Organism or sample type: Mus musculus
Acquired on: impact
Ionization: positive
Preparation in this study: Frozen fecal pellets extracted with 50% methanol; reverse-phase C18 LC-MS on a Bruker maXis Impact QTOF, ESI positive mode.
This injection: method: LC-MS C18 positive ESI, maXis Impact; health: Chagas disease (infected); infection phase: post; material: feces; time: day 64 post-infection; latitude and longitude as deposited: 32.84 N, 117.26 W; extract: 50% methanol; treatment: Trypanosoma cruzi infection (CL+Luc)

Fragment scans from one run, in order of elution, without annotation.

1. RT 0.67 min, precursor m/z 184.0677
91.0581 Th / 187
97.9699 Th / 68
104.1105 Th / 112
110.0687 Th / 62
113.9676 Th / 112
119.0535 Th / 90
122.0273 Th / 60
123.0471 Th / 106
136.0786 Th / 115
138.0587 Th / 125
148.0425 Th / 1000
150.0590 Th / 146
166.0538 Th / 180
184.0641 Th / 65

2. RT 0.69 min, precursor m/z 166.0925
77.0433 Th / 44
79.0591 Th / 38
91.0582 Th / 70
93.0735 Th / 60
95.0530 Th / 51
103.0580 Th / 740
104.0609 Th / 46
105.0487 Th / 125
107.0528 Th / 27
119.0748 Th / 23
120.0843 Th / 1000
121.0871 Th / 53

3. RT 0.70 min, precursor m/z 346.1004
72.0831 Th / 109
81.0383 Th / 78
84.0499 Th / 94
84.0843 Th / 119
101.0748 Th / 67
110.0743 Th / 87
120.0852 Th / 180
128.0706 Th / 64
136.0649 Th / 1000
166.0890 Th / 86
169.1356 Th / 74
185.1677 Th / 66
187.1513 Th / 71
301.9958 Th / 68

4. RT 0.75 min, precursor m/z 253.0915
110.0748 Th / 47
118.0676 Th / 87
120.0844 Th / 63
136.0649 Th / 248
137.0497 Th / 1000
138.0528 Th / 46
144.0467 Th / 104
149.0742 Th / 161
150.0564 Th / 39
161.0739 Th / 98
163.0519 Th / 74
180.0581 Th / 39
193.0640 Th / 77
207.0788 Th / 49

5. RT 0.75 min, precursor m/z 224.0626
106.0652 Th / 24
107.0533 Th / 76
116.0535 Th / 124
120.0852 Th / 33
132.0820 Th / 38
134.0630 Th / 185
144.0477 Th / 217
154.9498 Th / 30
160.0427 Th / 27
162.0581 Th / 1000
163.0610 Th / 82
164.0383 Th / 74
178.0824 Th / 31
189.0409 Th / 38

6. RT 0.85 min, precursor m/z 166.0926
77.0433 Th / 45
79.0585 Th / 42
91.0583 Th / 74
93.0734 Th / 71
95.0531 Th / 51
103.0580 Th / 774
104.0614 Th / 54
105.0486 Th / 119
119.0760 Th / 21
120.0842 Th / 1000
121.0878 Th / 65

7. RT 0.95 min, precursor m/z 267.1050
92.0548 Th / 41
110.0645 Th / 42
120.0473 Th / 1000
120.0827 Th / 107
121.0517 Th / 40
122.0732 Th / 67
123.0472 Th / 168
134.0629 Th / 34
152.0725 Th / 46
153.0459 Th / 63
162.0592 Th / 37
221.1717 Th / 55

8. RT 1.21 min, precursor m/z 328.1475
82.0706 Th / 55
121.0672 Th / 57
130.0671 Th / 107
132.0842 Th / 1000
133.0894 Th / 68
178.0884 Th / 203
201.0158 Th / 54
260.0492 Th / 54

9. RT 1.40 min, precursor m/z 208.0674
70.0694 Th / 27
84.0849 Th / 27
107.0521 Th / 33
116.0534 Th / 81
121.0671 Th / 32
128.0518 Th / 28
134.0615 Th / 62
135.0646 Th / 28
144.0480 Th / 419
145.0502 Th / 29
146.0648 Th / 65
148.0434 Th / 104
162.0582 Th / 1000
163.0597 Th / 39

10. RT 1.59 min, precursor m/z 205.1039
107.0511 Th / 82
117.0616 Th / 113
118.0687 Th / 838
130.0685 Th / 262
132.0835 Th / 242
142.0691 Th / 204
143.0753 Th / 515
144.0481 Th / 155
144.0833 Th / 459
146.0640 Th / 1000
159.0940 Th / 187
162.0571 Th / 81
170.0629 Th / 222
188.0737 Th / 190

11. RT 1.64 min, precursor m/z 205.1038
91.0578 Th / 105
115.0580 Th / 243
117.0607 Th / 89
118.0687 Th / 1000
119.0725 Th / 95
130.0681 Th / 154
132.0837 Th / 290
142.0685 Th / 174
143.0760 Th / 496
144.0838 Th / 418
146.0633 Th / 802
159.0937 Th / 181
170.0633 Th / 168
188.0742 Th / 116

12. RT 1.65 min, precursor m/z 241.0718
115.0563 Th / 108
117.0749 Th / 36
130.0683 Th / 87
132.0826 Th / 42
142.0705 Th / 104
143.0750 Th / 57
144.0842 Th / 1000
145.0881 Th / 84
155.0664 Th / 38
224.0422 Th / 43

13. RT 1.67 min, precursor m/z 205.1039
91.0587 Th / 118
115.0578 Th / 193
117.0613 Th / 146
118.0687 Th / 956
130.0692 Th / 186
132.0833 Th / 273
142.0684 Th / 260
143.0761 Th / 563
144.0838 Th / 417
146.0634 Th / 1000
155.0631 Th / 84
159.0948 Th / 169
170.0645 Th / 193
188.0737 Th / 113

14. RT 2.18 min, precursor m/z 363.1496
86.0380 Th / 95
86.1005 Th / 54
110.0761 Th / 46
150.0584 Th / 50
167.1088 Th / 50
176.0742 Th / 52
232.1113 Th / 50
260.1057 Th / 257
261.1120 Th / 45
276.1026 Th / 46
278.1160 Th / 392
279.1218 Th / 63
304.0945 Th / 1000
305.0970 Th / 98

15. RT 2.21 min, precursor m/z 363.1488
86.0390 Th / 157
113.0747 Th / 57
150.0589 Th / 47
167.1116 Th / 46
205.0966 Th / 42
231.0791 Th / 47
232.1111 Th / 90
233.0931 Th / 38
260.1058 Th / 357
261.1106 Th / 46
278.1151 Th / 447
279.1208 Th / 51
304.0953 Th / 1000
305.0970 Th / 185

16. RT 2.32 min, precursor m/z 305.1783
82.0691 Th / 109
84.0865 Th / 68
86.1020 Th / 98
100.0797 Th / 1000
101.0813 Th / 65
128.0750 Th / 60
130.0870 Th / 76
132.1056 Th / 110
137.1107 Th / 214
146.0855 Th / 265
221.1693 Th / 113
259.1681 Th / 115
264.2089 Th / 170
266.1891 Th / 80

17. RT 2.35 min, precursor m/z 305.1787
82.0702 Th / 67
84.0854 Th / 56
86.1009 Th / 72
100.0796 Th / 1000
116.0740 Th / 40
128.0741 Th / 56
132.1054 Th / 71
137.1104 Th / 187
146.0849 Th / 266
156.0728 Th / 51
221.1684 Th / 71
259.1642 Th / 104
264.2122 Th / 88
266.1884 Th / 66

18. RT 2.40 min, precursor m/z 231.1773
70.0697 Th / 332
71.0759 Th / 52
72.0855 Th / 721
73.0887 Th / 48
84.0841 Th / 113
86.1007 Th / 559
98.1016 Th / 45
116.0740 Th / 1000
117.0794 Th / 82
132.1057 Th / 98
185.0733 Th / 94

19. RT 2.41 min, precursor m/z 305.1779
84.0857 Th / 103
86.1006 Th / 70
100.0795 Th / 1000
128.0743 Th / 68
132.1053 Th / 70
137.1104 Th / 313
145.1004 Th / 51
146.0847 Th / 402
156.0726 Th / 51
221.1671 Th / 143
259.1674 Th / 69
262.1935 Th / 53
264.2087 Th / 182
266.1891 Th / 131

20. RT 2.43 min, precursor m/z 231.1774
70.0706 Th / 363
72.0859 Th / 576
73.0882 Th / 41
74.0641 Th / 47
84.0844 Th / 52
86.1006 Th / 625
87.1040 Th / 52
110.0735 Th / 44
116.0745 Th / 1000
117.0795 Th / 101
130.0913 Th / 51
132.1051 Th / 86
178.0574 Th / 40
185.0758 Th / 115

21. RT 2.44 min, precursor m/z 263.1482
86.1003 Th / 72
115.0591 Th / 69
118.0696 Th / 60
132.0842 Th / 78
137.0659 Th / 47
142.0686 Th / 178
144.0821 Th / 91
145.0810 Th / 49
146.0591 Th / 54
154.0695 Th / 58
160.0779 Th / 58
170.0637 Th / 1000
171.0652 Th / 130
188.0720 Th / 264

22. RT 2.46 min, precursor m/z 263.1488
70.0715 Th / 60
84.0823 Th / 61
86.1002 Th / 215
115.0574 Th / 80
116.0603 Th / 56
142.0683 Th / 335
144.0815 Th / 60
145.0807 Th / 108
146.0640 Th / 100
159.0913 Th / 85
170.0625 Th / 1000
171.0650 Th / 162
188.0746 Th / 272
216.0909 Th / 63

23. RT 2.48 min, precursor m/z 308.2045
86.1004 Th / 63
100.0789 Th / 58
110.0747 Th / 61
137.1106 Th / 1000
138.1141 Th / 106
150.1181 Th / 49
205.1730 Th / 59
220.1833 Th / 106
221.1680 Th / 449
222.1986 Th / 58
262.1931 Th / 161
264.2094 Th / 696
265.2114 Th / 87
266.1880 Th / 377

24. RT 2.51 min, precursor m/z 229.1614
70.0699 Th / 385
72.0861 Th / 229
84.0831 Th / 64
86.1006 Th / 500
107.0531 Th / 72
113.1109 Th / 35
116.0745 Th / 1000
121.0700 Th / 85
123.0473 Th / 195
135.0822 Th / 49
141.1052 Th / 36
148.0569 Th / 32
149.0638 Th / 352
163.0771 Th / 95

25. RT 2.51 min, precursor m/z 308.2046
137.1104 Th / 1000
138.1133 Th / 75
205.1725 Th / 65
220.1841 Th / 119
221.1673 Th / 443
222.1711 Th / 55
222.1995 Th / 71
246.1994 Th / 43
262.1936 Th / 167
264.2094 Th / 792
265.2125 Th / 88
266.1888 Th / 401
267.1914 Th / 44
290.1901 Th / 39

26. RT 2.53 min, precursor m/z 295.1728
84.0848 Th / 346
86.1015 Th / 125
107.0520 Th / 139
120.0835 Th / 123
121.0699 Th / 73
123.0471 Th / 85
129.1051 Th / 113
132.0848 Th / 120
136.0635 Th / 280
156.0816 Th / 90
162.0572 Th / 98
164.0963 Th / 1000
177.0603 Th / 104
293.1496 Th / 158

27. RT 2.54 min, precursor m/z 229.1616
70.0700 Th / 362
72.0846 Th / 114
84.0864 Th / 56
86.1005 Th / 438
107.0547 Th / 40
110.0757 Th / 51
116.0743 Th / 1000
117.0761 Th / 91
121.0684 Th / 52
123.0470 Th / 116
135.0815 Th / 49
149.0636 Th / 220
163.0800 Th / 77
210.0798 Th / 48

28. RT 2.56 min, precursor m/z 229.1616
70.0702 Th / 327
72.0847 Th / 74
84.0857 Th / 83
86.1005 Th / 382
94.0684 Th / 46
110.0744 Th / 113
116.0491 Th / 38
116.0743 Th / 1000
117.0761 Th / 68
121.0679 Th / 59
146.0654 Th / 39
149.0628 Th / 89
150.0613 Th / 41
210.0772 Th / 197

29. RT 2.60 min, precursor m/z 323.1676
110.0739 Th / 190
120.0823 Th / 93
123.0955 Th / 168
129.1048 Th / 147
144.0844 Th / 1000
145.0888 Th / 129
147.0486 Th / 81
155.1220 Th / 79
156.0860 Th / 119
162.0577 Th / 132
201.1261 Th / 88
213.1252 Th / 134
276.1310 Th / 75
305.1523 Th / 104

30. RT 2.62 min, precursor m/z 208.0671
116.0531 Th / 127
134.0636 Th / 163
144.0480 Th / 251
148.0429 Th / 42
162.0582 Th / 1000
163.0615 Th / 69
